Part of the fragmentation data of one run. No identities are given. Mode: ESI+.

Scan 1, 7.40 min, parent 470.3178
# strong, over 20%
283.2602 284.2622 470.3246
# medium, 5 to 20%
113.1354 133.0817 210.1195 283.9961 285.2691 303.1342 435.2141

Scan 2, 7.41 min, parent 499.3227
# strong, over 20%
283.2636 499.3235
# medium, 5 to 20%
89.0576 136.9999 177.1186 187.8316 214.7875 261.2527 496.8182 497.3188

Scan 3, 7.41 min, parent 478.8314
# strong, over 20%
172.1484 175.0975 255.2266 283.2665 284.2660 307.1835 419.2866
# medium, 5 to 20%
229.1404 296.2694 376.7934

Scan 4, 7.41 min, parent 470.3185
# strong, over 20%
87.0413 283.2620 284.2687 467.2710 468.2968
# medium, 5 to 20%
97.0982 212.9521 239.2285 287.2660 292.2630

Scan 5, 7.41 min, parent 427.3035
# strong, over 20%
427.2993
# medium, 5 to 20%
89.0591 247.2437 269.1816 283.2596 285.7987 353.2505 371.2459 381.3096 411.3387

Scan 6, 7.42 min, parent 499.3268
# strong, over 20%
283.2616 499.3225
# weak, up to 5%
261.2282 284.2657 377.2159 380.2180 436.7229 454.3277 496.3271 497.3388

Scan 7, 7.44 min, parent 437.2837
# strong, over 20%
98.9831 283.2629 437.2838
# medium, 5 to 20%
89.0596 116.9953 175.0953 205.1615 284.2640 330.2339 417.3292

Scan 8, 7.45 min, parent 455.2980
# strong, over 20%
455.3001
# medium, 5 to 20%
98.9808 141.0637 283.1760 283.2682 383.2673
# weak, up to 5%
181.1190 270.2399 307.2628 394.7353

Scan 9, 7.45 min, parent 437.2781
# strong, over 20%
98.9820
# medium, 5 to 20%
116.9974 123.0448 177.1139 214.2529 239.2323 283.2669 319.2921 352.2104 372.1553

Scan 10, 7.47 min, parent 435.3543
# strong, over 20%
98.9823
# medium, 5 to 20%
97.0975 116.9956 138.9871 178.9941 236.2534 255.2343 256.2321 317.2470 377.2575

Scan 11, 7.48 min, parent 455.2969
# strong, over 20%
455.2962
# medium, 5 to 20%
231.9773 284.8054 285.2441 340.2903 395.8395 449.3985 453.3129
# weak, up to 5%
189.1612 203.9379

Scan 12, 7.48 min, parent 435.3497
# strong, over 20%
98.9830
# medium, 5 to 20%
115.0531 116.9825 116.9975 255.2251 321.1776 377.2688 378.2732 432.8127 435.3468

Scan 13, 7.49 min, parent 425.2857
# strong, over 20%
425.2897
# medium, 5 to 20%
135.0828 149.0965 165.0937 198.9586 203.1077 265.1844 379.2901 380.2367 423.3311

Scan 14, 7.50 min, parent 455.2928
# strong, over 20%
85.0250 139.0748 174.1139 276.2724 283.1667 283.2663 314.1240 362.3158 452.3286 453.2883

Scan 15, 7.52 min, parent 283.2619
# strong, over 20%
283.2604
# medium, 5 to 20%
97.0998 114.1264 159.1058 201.8721 206.1982 220.0941 260.8888
# weak, up to 5%
102.0898 263.2396

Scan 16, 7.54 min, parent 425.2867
# strong, over 20%
425.2855
# medium, 5 to 20%
321.2628
# weak, up to 5%
84.0789 89.0592 97.1006 127.1109 165.0907 171.1158 404.1621 413.1360

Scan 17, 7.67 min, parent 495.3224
# strong, over 20%
283.2608 284.2679
# medium, 5 to 20%
102.0699 117.0909 146.0907 175.1458 240.8833 283.2257 397.0526 477.3857

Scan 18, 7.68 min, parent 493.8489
# strong, over 20%
283.2610 284.2704 477.3797
# medium, 5 to 20%
175.1335 191.0860 216.1333 260.2434 322.7480 425.3071 455.3766

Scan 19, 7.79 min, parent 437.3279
# strong, over 20%
98.9828 437.3225
# medium, 5 to 20%
99.0577 116.9941 267.1505 267.1671 364.4022 435.1606
# weak, up to 5%
98.8662 185.1033

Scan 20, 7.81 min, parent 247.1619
# strong, over 20%
124.0866 148.0865
# medium, 5 to 20%
83.0555 124.0639 125.0893 152.1505 189.1147 193.1194 247.1597

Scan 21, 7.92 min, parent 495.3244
# strong, over 20%
98.9838 133.0851 311.2953 495.3237
# medium, 5 to 20%
85.1036 87.0432 178.1070 267.1725 312.2935 435.3566

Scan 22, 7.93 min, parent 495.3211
# strong, over 20%
311.2934 495.3210
# medium, 5 to 20%
85.0987 89.0575 98.9826 133.0835 283.1685 312.2959 469.0067 484.3221

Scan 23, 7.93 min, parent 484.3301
# strong, over 20%
164.9702 198.8399 311.2912 312.2993 481.3396
# medium, 5 to 20%
109.0985 133.0833 188.0992 331.1819 389.4039

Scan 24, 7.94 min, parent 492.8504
# strong, over 20%
89.0579 98.9827 103.0456 165.1611 177.1091 199.1702 311.2909 312.2978 463.1977
# medium, 5 to 20%
260.2430

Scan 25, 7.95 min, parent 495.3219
# strong, over 20%
89.0594 311.2957 495.3188
# medium, 5 to 20%
133.0837 155.1005 177.1113 311.1218 383.2501 492.7279 493.3720

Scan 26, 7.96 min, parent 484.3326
# strong, over 20%
95.0844 117.0743 133.0862 254.1425 311.2938 312.3001 387.2667 481.3520 481.8090 482.4034

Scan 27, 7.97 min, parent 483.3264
# strong, over 20%
311.2922 483.3275
# medium, 5 to 20%
87.0414 133.0870 200.1204 214.1517 231.1940 312.3037 326.2414 463.3856

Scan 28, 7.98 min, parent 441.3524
# strong, over 20%
441.3532
# medium, 5 to 20%
87.0462 88.0436 98.1007 109.1010 111.0711 158.9583 199.1225 438.5164 439.3483

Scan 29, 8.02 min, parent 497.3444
# strong, over 20%
497.3457
# weak, up to 5%
84.0603 89.0607 145.0522 154.1049 210.2300 375.2997 435.3557 436.3758 495.8382

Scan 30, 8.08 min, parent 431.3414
# strong, over 20%
311.2960
# medium, 5 to 20%
80.9733 87.0418 98.9820 166.0827 180.9794 194.9943 312.2979 335.2760 353.2885

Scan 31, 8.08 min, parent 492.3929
# strong, over 20%
311.2933 312.2941
# medium, 5 to 20%
83.0851 129.0873 157.1146 166.0457 309.1862 389.0043 423.1690 490.4542

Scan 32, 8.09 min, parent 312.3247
# strong, over 20%
312.3287
# medium, 5 to 20%
81.0705 95.0796 109.0974 112.9814 182.7767 270.2702
# weak, up to 5%
88.0729 135.0425 310.2028

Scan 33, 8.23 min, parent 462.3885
# strong, over 20%
311.2942 312.2990
# medium, 5 to 20%
177.1168 311.2403
# weak, up to 5%
201.1668

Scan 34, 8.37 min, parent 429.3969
# strong, over 20%
109.1002
# medium, 5 to 20%
110.1013 127.1154 175.0658 267.2655 393.3698 394.3739 411.3784 412.3981 427.3071

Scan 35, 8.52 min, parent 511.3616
# strong, over 20%
511.3633
# medium, 5 to 20%
95.0842 175.1300 190.9023 205.1006 233.1708 302.8094 353.2195 463.8847 509.5775

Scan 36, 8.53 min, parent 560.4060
# strong, over 20%
557.4395 558.4402
# medium, 5 to 20%
101.0941 114.0585 117.0894 173.1507 175.1384 233.1743 537.9929 558.3654

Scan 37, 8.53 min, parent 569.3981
# strong, over 20%
97.0972 115.1100 117.0906 185.1279 191.7978 214.0849 233.1707 429.2802 566.4053 567.4374

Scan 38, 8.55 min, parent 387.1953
# strong, over 20%
385.2628 387.1993
# medium, 5 to 20%
89.0579 123.0804 151.1110 207.0314 250.7604 273.2616

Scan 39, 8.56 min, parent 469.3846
# strong, over 20%
469.3848
# medium, 5 to 20%
126.0251 171.0581 199.9651 247.0117 285.8186 399.2463 466.5170 467.3315 467.5348

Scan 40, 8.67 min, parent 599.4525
# strong, over 20%
599.4546
# medium, 5 to 20%
81.0303 87.0428 98.9838 115.1098 117.0897 173.1498 175.1288 214.1566 597.4529

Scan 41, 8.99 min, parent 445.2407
# strong, over 20%
443.3438 445.2414
# medium, 5 to 20%
107.9680 165.0869 259.2419 286.0178 399.1568 399.2361 400.2376 417.3727

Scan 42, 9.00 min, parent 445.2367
# strong, over 20%
399.2336 443.3344 445.2371
# medium, 5 to 20%
147.1167 151.0567 277.1755 341.1859 396.4119 442.1933 443.2911

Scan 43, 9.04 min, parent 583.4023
# strong, over 20%
99.0802 117.0912 175.1305 198.1332 273.1799 297.2934 311.2946 327.3340 409.3748 558.0075

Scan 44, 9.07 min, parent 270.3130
# strong, over 20%
225.1116 270.3143
# medium, 5 to 20%
85.0997 268.2486 268.3349

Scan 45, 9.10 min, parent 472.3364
# strong, over 20%
83.0824 98.9831 157.0978 251.0370 257.2173 382.3662 435.4016 457.3241 469.3794 472.3318

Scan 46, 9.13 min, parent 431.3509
# strong, over 20%
98.9833 151.0728 431.3560
# medium, 5 to 20%
81.0676 149.0936 167.0674 168.0728 191.0680 193.1250 429.2740

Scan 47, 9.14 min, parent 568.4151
# strong, over 20%
282.2788 310.3094 311.3126 565.5672 566.5723
# medium, 5 to 20%
281.2944 283.2804 299.3052 309.3270 327.3361

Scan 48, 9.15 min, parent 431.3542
# strong, over 20%
98.9830 167.0670
# medium, 5 to 20%
119.0840 137.1387 151.0756 152.0771 206.8780 277.2276 429.2832 429.3733

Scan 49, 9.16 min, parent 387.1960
# strong, over 20%
341.1886 385.2513 387.1978
# medium, 5 to 20%
80.9449 168.0567 171.0132 321.2368 338.2971 339.3712 385.3020

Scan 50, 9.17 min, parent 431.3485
# strong, over 20%
98.9825 167.0655 429.2776 431.3504
# medium, 5 to 20%
97.1030 125.1335 169.0750 179.0703 179.1067 429.3174

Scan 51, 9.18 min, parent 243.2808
# strong, over 20%
85.1007 243.2847
# medium, 5 to 20%
76.0758 113.1293

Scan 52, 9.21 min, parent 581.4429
# strong, over 20%
579.5540 581.4388
# medium, 5 to 20%
99.0805 175.1297 205.1139 279.2350 283.2889 380.2551 578.6355 579.2458

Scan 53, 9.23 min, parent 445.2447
# strong, over 20%
443.3245 445.2391
# medium, 5 to 20%
115.0742 188.0804 243.9835 279.8159 299.1620 300.1727 342.0291 349.2008

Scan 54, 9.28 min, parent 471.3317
# strong, over 20%
471.3264
# medium, 5 to 20%
205.1919 226.0773 226.8663 269.2399 273.0010 284.8154 305.0763 332.2472 469.3585

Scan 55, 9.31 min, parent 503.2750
# strong, over 20%
204.0747 237.1576 291.1912 353.3704 399.2141 457.2846 495.4104 501.3182 501.3836 501.4532

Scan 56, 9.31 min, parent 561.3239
# strong, over 20%
281.2945 282.2768 310.3091 559.3766 561.3212
# medium, 5 to 20%
124.0824 299.3043 309.3266 327.3328 559.5027

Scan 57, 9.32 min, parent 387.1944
# strong, over 20%
387.1963
# medium, 5 to 20%
81.0294 205.1977 223.0590 339.3488 342.1299 364.8559 384.2889 385.2532 385.2959

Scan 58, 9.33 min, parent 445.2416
# strong, over 20%
443.3301 445.2383
# medium, 5 to 20%
168.0385 194.0263 198.1464 216.1025 294.3046 399.2256 400.2249 443.2956

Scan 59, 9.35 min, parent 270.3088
# strong, over 20%
85.0989 109.0935 162.0659 190.1085 190.9045 195.1502

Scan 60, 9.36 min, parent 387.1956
# strong, over 20%
385.2491 387.1989
# medium, 5 to 20%
131.0698 147.1110 191.1727 289.2986 339.3416 341.1872 385.3430
# weak, up to 5%
285.1320

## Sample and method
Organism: Homo sapiens
MS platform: maXis impact HD
Preparation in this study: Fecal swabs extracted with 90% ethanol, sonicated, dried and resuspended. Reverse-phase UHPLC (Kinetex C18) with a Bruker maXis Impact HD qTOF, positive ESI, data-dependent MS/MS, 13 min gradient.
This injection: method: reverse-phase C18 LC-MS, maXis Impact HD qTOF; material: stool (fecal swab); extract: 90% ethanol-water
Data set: American Gut Phase 1 - Metabolomics
